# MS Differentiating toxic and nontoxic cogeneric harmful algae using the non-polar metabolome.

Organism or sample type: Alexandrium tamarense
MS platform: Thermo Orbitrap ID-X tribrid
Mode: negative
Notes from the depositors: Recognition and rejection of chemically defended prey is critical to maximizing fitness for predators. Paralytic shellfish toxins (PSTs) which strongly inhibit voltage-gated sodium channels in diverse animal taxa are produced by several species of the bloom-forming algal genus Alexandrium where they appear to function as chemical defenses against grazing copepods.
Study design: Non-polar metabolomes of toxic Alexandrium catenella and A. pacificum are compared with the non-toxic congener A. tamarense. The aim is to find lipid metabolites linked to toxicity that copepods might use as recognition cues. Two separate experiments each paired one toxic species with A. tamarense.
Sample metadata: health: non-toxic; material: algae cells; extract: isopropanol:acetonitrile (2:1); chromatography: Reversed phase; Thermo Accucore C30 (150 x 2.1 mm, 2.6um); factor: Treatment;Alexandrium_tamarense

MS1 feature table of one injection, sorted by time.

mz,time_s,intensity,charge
628.461,225,6.3e5,1
1239.652,225,5.3e5,1
861.499,225,3.7e5,1
933.539,225,3.2e5,1
1031.561,225,1.8e5,1
968.684,225,1.8e5,-
345.104,225,1.5e5,-
788.533,225,1.2e5,1
479.090,225,1.0e5,-
808.556,225,1.0e5,-
688.516,225,9.9e4,-
794.489,226,3.0e5,-
299.099,226,2.8e5,-
963.549,226,1.7e5,1
1035.496,226,1.4e5,1
391.001,226,1.1e5,-
806.498,226,1.1e5,1
887.514,226,6.1e5,1
1071.633,226,5.9e5,1
817.514,226,5.6e5,1
635.453,226,4.4e5,1
902.637,226,2.7e5,-
906.632,226,2.5e5,1
882.610,226,2.4e5,1
809.498,226,2.0e5,1
933.504,226,1.9e5,1
1027.583,226,1.4e5,1
670.482,226,1.3e5,-
837.585,226,1.1e5,1
606.474,226,1.1e5,-
634.505,226,1.0e5,-
699.465,227,2.9e5,1
789.516,227,2.2e5,1
649.422,227,1.4e5,-
816.519,227,2.4e5,-
905.544,227,2.0e5,1
727.500,227,1.2e5,1
815.532,227,1.2e5,1
765.516,227,1.1e5,-
226.995,227,1.0e5,-
